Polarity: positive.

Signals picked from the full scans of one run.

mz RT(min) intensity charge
313.273 15.30 1.7e1 -
595.587 15.30 9.1e0 -
504.465 15.30 7.1e0 -
354.933 15.31 1.9e1 -
482.473 15.31 1.4e1 -
553.571 15.31 1.2e1 -
306.893 15.31 1.1e1 -
102.504 15.31 1.1e1 -
507.271 15.31 1.1e1 -
608.602 15.31 1.5e1 -
102.128 15.31 1.5e1 -
158.969 15.32 3.0e1 -
282.916 15.32 2.0e1 -
638.669 15.32 1.5e1 -
131.536 15.32 1.1e1 -
163.994 15.33 3.0e1 -
338.344 15.33 2.5e1 -
552.567 15.33 2.3e1 -
178.996 15.33 2.1e1 -
512.526 15.33 1.4e1 -
299.900 15.33 1.4e1 -
451.454 15.33 1.2e1 -
562.540 15.34 2.7e1 -
534.501 15.34 2.7e1 -
496.490 15.34 2.5e1 -
110.522 15.34 1.6e1 -
111.777 15.34 1.4e1 -
533.482 15.34 8.1e0 -
100.961 15.35 2.9e1 -
300.907 15.35 1.6e1 -
449.801 15.35 8.1e0 -
616.587 15.36 1.6e1 -
109.022 15.36 1.2e1 -
578.563 15.36 2.1e1 -
287.897 15.37 1.6e1 -
494.463 15.37 1.3e1 -
182.192 15.37 9.1e0 -
124.963 15.38 1.7e1 -
632.613 15.38 1.5e1 -
592.590 15.39 2.1e1 -
285.914 15.39 1.3e1 -
536.521 15.40 3.0e1 -
550.542 15.41 3.3e1 -
508.490 15.41 1.9e1 -
608.611 15.41 1.8e1 -
113.518 15.41 1.7e1 -
102.132 15.41 1.4e1 -
153.957 15.41 1.1e1 -
548.528 15.42 2.3e1 -
498.510 15.42 1.6e1 -
605.582 15.42 9.1e0 -
136.026 15.42 7.1e0 -
183.967 15.42 3.1e1 -
246.877 15.42 1.9e1 -
608.621 15.42 1.6e1 -
622.633 15.42 1.5e1 -
579.546 15.42 1.1e1 -
102.091 15.43 1.1e1 -
159.973 15.43 9.1e0 -
552.551 15.44 2.9e1 -
506.474 15.44 1.6e1 -
306.900 15.44 6.1e0 -
536.532 15.45 2.9e1 -
146.980 15.45 2.8e1 -
492.466 15.45 9.7e0 -
538.530 15.46 2.8e1 -
103.960 15.46 2.2e1 -
117.963 15.46 2.0e1 -
602.569 15.46 1.8e1 -
632.643 15.47 1.7e1 -
494.474 15.47 1.6e1 -
523.503 15.47 1.3e1 -
624.641 15.47 1.3e1 -
112.085 15.47 1.1e1 -
114.017 15.47 2.8e1 -
540.553 15.47 2.5e1 -
534.503 15.47 1.7e1 -
124.966 15.47 1.5e1 -
607.599 15.47 1.2e1 -
611.631 15.47 9.2e0 -
674.667 15.48 1.7e1 -
128.954 15.48 1.1e1 -
566.557 15.49 3.5e1 -
522.507 15.49 3.2e1 -
616.583 15.49 2.0e1 -
110.523 15.49 1.5e1 -
594.607 15.50 2.2e1 -
167.992 15.50 2.0e1 -
512.515 15.50 2.0e1 -
285.915 15.50 1.8e1 -
109.520 15.50 1.7e1 -
579.577 15.50 1.5e1 -
470.492 15.50 1.2e1 -
662.649 15.50 1.0e1 -
195.997 15.50 8.8e0 -
286.906 15.51 2.7e1 -
244.893 15.51 1.5e1 -
112.970 15.51 1.2e1 -
240.886 15.51 1.1e1 -
109.022 15.51 9.1e0 -
356.828 15.51 8.1e0 -
550.525 15.52 3.5e1 -
510.513 15.52 2.2e1 -
494.474 15.52 1.6e1 -
478.434 15.52 9.1e0 -
136.023 15.52 7.3e0 -
282.916 15.53 2.4e1 -
286.911 15.53 2.4e1 -
153.965 15.53 1.1e1 -
564.553 15.53 3.0e1 -
602.561 15.53 2.2e1 -
556.752 15.53 6.1e0 -
536.520 15.54 3.3e1 -
592.600 15.54 2.5e1 -
156.989 15.54 2.1e1 -
576.555 15.55 2.9e1 -
593.638 15.55 1.4e1 -
504.451 15.55 1.0e1 -
207.018 15.56 1.1e1 -
588.542 15.57 2.3e1 -
100.959 15.57 2.0e1 -
574.536 15.57 1.9e1 -
466.434 15.57 8.1e0 -
112.639 15.57 7.1e0 -
582.605 15.58 1.7e1 -
244.891 15.58 1.6e1 -
605.588 15.58 1.4e1 -
105.961 15.58 9.0e0 -
550.532 15.58 3.2e1 -
620.608 15.58 1.8e1 -
354.938 15.58 1.4e1 -
553.550 15.58 1.1e1 -
634.631 15.59 1.6e1 -
185.989 15.59 1.5e1 -
927.253 15.60 1.3e1 -
111.282 15.60 6.1e0 -
140.963 15.61 3.0e1 -
602.571 15.61 1.9e1 -
518.479 15.61 1.1e1 -
594.593 15.62 2.3e1 -
632.610 15.62 1.8e1 -
117.960 15.62 1.4e1 -
157.091 15.62 6.1e0 -
103.958 15.63 2.2e1 -
532.491 15.63 1.9e1 -
546.510 15.63 1.8e1 -
102.508 15.63 1.3e1 -
221.999 15.63 9.8e0 -
147.953 15.63 9.1e0 -
102.128 15.64 2.1e1 -
525.518 15.64 1.6e1 -
524.527 15.64 3.2e1 -
576.546 15.64 2.9e1 -
456.458 15.64 1.0e1 -
596.624 15.65 2.3e1 -
582.590 15.65 2.2e1 -
658.639 15.65 1.6e1 -
113.515 15.65 1.0e1 -
236.166 15.65 1.0e1 -
187.984 15.65 7.1e0 -
520.492 15.66 2.7e1 -
101.967 15.66 1.6e1 -
109.523 15.66 1.5e1 -
623.636 15.66 1.2e1 -
538.537 15.67 3.5e1 -
140.960 15.67 3.1e1 -
163.994 15.67 2.4e1 -
313.911 15.67 1.7e1 -
142.963 15.67 1.4e1 -
580.582 15.68 2.9e1 -
603.554 15.68 1.0e1 -
429.415 15.68 5.1e0 -
592.586 15.69 3.4e1 -
618.606 15.69 2.5e1 -
534.508 15.69 2.2e1 -
610.633 15.69 2.0e1 -
224.991 15.69 1.7e1 -
117.964 15.69 1.6e1 -
605.590 15.69 1.4e1 -
136.026 15.69 9.1e0 -
146.981 15.70 3.7e1 -
637.643 15.70 1.3e1 -
188.974 15.70 1.0e1 -
841.525 15.71 3.5e1 -
562.529 15.71 3.1e1 -
593.592 15.71 1.6e1 -
142.993 15.72 3.6e1 -
302.899 15.72 2.2e1 -
282.923 15.72 1.8e1 -
100.963 15.72 1.8e1 -
663.669 15.72 9.6e0 -
604.593 15.73 2.7e1 -
715.195 15.73 1.7e1 -
537.533 15.73 1.3e1 -
167.991 15.73 1.3e1 -
497.496 15.73 7.1e0 -
288.906 15.73 6.1e0 -
594.597 15.74 3.0e1 -
524.522 15.74 2.7e1 1
224.997 15.74 2.2e1 -
147.943 15.74 1.3e1 -
102.507 15.74 1.1e1 -
552.553 15.75 3.7e1 -
510.503 15.75 3.2e1 -
560.517 15.75 2.2e1 -
102.131 15.75 2.1e1 -
652.658 15.75 1.4e1 -
540.556 15.75 2.7e1 -
300.900 15.75 2.6e1 -
114.015 15.75 2.1e1 -
539.553 15.75 1.5e1 -
451.450 15.75 1.2e1 -
603.597 15.75 1.0e1 -
566.571 15.76 3.3e1 -
565.549 15.76 2.0e1 -
352.199 15.76 1.7e1 -
556.578 15.76 1.4e1 -
634.626 15.77 1.7e1 -
673.655 15.77 1.1e1 -
928.222 15.77 9.8e0 -
630.601 15.78 2.0e1 -
163.989 15.78 2.0e1 -
397.216 15.79 3.3e1 -
103.957 15.79 2.2e1 -
606.596 15.80 3.4e1 -
560.529 15.80 2.6e1 -
553.557 15.80 2.1e1 -
600.539 15.80 1.3e1 -
109.018 15.80 1.2e1 -
635.628 15.80 1.2e1 -
576.560 15.80 3.4e1 -
183.965 15.80 3.1e1 -
110.520 15.80 1.6e1 -
100.956 15.80 1.5e1 -
149.023 15.80 9.1e0 -
538.526 15.81 3.3e1 -
550.535 15.81 3.0e1 -
562.535 15.81 2.8e1 1
406.341 15.81 2.7e1 -
140.959 15.81 2.3e1 -
588.546 15.81 2.3e1 -
496.485 15.81 2.3e1 -
534.506 15.81 1.8e1 -
551.548 15.81 1.8e1 -
114.018 15.81 1.7e1 -
178.993 15.81 1.4e1 -
652.674 15.81 1.1e1 -
306.899 15.81 7.4e0 -
181.993 15.81 6.1e0 -
568.585 15.82 2.8e1 -
512.518 15.82 2.3e1 -
393.220 15.82 2.0e1 -
413.273 15.82 1.5e1 -
623.643 15.82 1.0e1 -
485.337 15.82 8.1e0 -
115.967 15.83 2.6e1 -
602.564 15.83 2.3e1 -
185.987 15.83 1.5e1 -
549.513 15.83 1.3e1 -
653.691 15.83 1.2e1 -
101.966 15.83 8.1e0 -
540.547 15.84 2.9e1 -
302.901 15.84 1.7e1 -
927.252 15.84 1.3e1 -
147.953 15.84 9.1e0 -
604.592 15.85 2.8e1 -
579.568 15.85 2.0e1 -
650.650 15.85 2.0e1 -
470.466 15.85 1.0e1 -
124.961 15.85 6.1e0 -
594.604 15.86 3.2e1 -
548.536 15.86 2.8e1 -
510.504 15.86 2.4e1 -
610.623 15.86 1.9e1 -
591.578 15.86 1.7e1 -
273.161 15.86 1.6e1 -
109.025 15.86 1.0e1 -
113.519 15.86 1.0e1 -
603.585 15.87 1.3e1 -
658.623 15.87 1.1e1 -
112.968 15.87 9.7e0 -
751.529 15.87 7.8e0 -
245.884 15.88 3.2e1 -
146.985 15.88 3.0e1 -
158.959 15.88 1.7e1 -
105.955 15.88 1.3e1 -
536.520 15.89 2.7e1 -
595.602 15.89 1.8e1 -
607.607 15.89 1.7e1 -
282.920 15.89 1.3e1 -
157.081 15.89 1.0e1 -
159.978 15.89 8.5e0 -
634.637 15.90 2.3e1 -
339.347 15.90 2.1e1 -
508.490 15.90 1.9e1 -
512.518 15.90 1.7e1 -
688.679 15.90 1.2e1 -
156.987 15.91 1.3e1 -
618.594 15.91 2.6e1 -
565.553 15.91 1.6e1 -
178.987 15.91 1.2e1 -
110.518 15.91 1.1e1 -
149.024 15.91 9.1e0 -
604.578 15.92 3.6e1 -
182.192 15.92 2.1e1 -
538.535 15.93 3.6e1 -
522.507 15.93 2.8e1 -
605.597 15.93 2.0e1 -
583.611 15.93 1.4e1 -
451.789 15.93 1.2e1 -
114.015 15.94 1.7e1 -
105.959 15.94 1.4e1 -
354.928 15.94 1.2e1 -
647.619 15.94 1.0e1 -
590.559 15.95 3.2e1 -
630.588 15.95 1.8e1 -
145.958 15.96 3.5e1 -
397.211 15.96 1.1e1 -
109.518 15.96 1.0e1 -
576.549 15.97 3.1e1 1
102.129 15.97 2.5e1 -
508.478 15.97 2.2e1 -
575.558 15.97 1.2e1 -
707.520 15.97 8.8e0 -
715.204 15.97 1.9e1 -
928.260 15.97 1.3e1 -
125.972 15.97 8.1e0 -
553.556 15.98 1.7e1 -
520.489 15.98 1.1e1 -
572.527 15.98 1.1e1 -
142.964 15.98 1.0e1 -
100.075 15.98 6.7e0 -
534.509 15.99 2.3e1 -
546.517 15.99 1.7e1 -
114.021 15.99 1.5e1 -
659.615 15.99 1.2e1 -
536.517 16.00 3.0e1 -
101.512 16.00 1.8e1 -
367.298 16.00 1.5e1 -
182.188 16.00 1.3e1 -
180.970 16.00 7.1e0 -
608.613 16.01 3.1e1 -
646.650 16.01 2.5e1 -
630.607 16.01 1.9e1 -
539.544 16.01 1.8e1 -
149.027 16.01 1.2e1 -
558.514 16.01 1.1e1 -
113.967 16.02 3.7e1 -
494.807 16.02 3.1e1 -
406.332 16.02 2.1e1 -
686.653 16.02 1.4e1 -
674.646 16.02 1.4e1 -
584.622 16.02 9.1e0 -
653.691 16.02 9.1e0 -
574.544 16.02 2.0e1 -
526.538 16.03 2.5e1 -
110.520 16.03 1.3e1 -
149.933 16.03 1.0e1 -
244.884 16.03 9.1e0 -
690.685 16.03 8.1e0 -
594.612 16.04 3.2e1 -
245.884 16.04 3.2e1 -
100.013 16.04 3.0e1 -
565.562 16.04 2.1e1 -
567.572 16.05 1.9e1 -
286.913 16.05 1.6e1 -
158.972 16.05 1.6e1 -
563.526 16.05 1.5e1 -
217.107 16.05 1.1e1 -
758.486 16.05 5.1e0 -
300.902 16.06 1.9e1 -
443.316 16.06 1.2e1 -
579.566 16.07 1.9e1 -
600.543 16.07 1.9e1 -
154.997 16.07 1.4e1 -
568.591 16.08 3.2e1 -
548.524 16.08 2.4e1 -
136.021 16.08 1.6e1 -
492.829 16.08 1.3e1 -
114.016 16.08 1.2e1 -
170.982 16.08 9.1e0 -
541.536 16.08 9.1e0 -
540.551 16.08 2.7e1 -
616.589 16.08 2.2e1 -
451.783 16.08 1.3e1 -
115.965 16.09 2.0e1 -
674.674 16.09 1.4e1 -
163.992 16.09 1.3e1 -
508.482 16.09 1.2e1 -
536.523 16.10 2.8e1 -
562.535 16.10 2.8e1 -
622.622 16.10 2.6e1 -
138.979 16.10 1.7e1 -
105.954 16.10 1.3e1 -
101.510 16.11 1.8e1 -
564.559 16.12 3.3e1 -
594.596 16.12 3.0e1 -
582.602 16.12 2.9e1 -
604.585 16.12 2.5e1 -
676.678 16.12 1.6e1 -
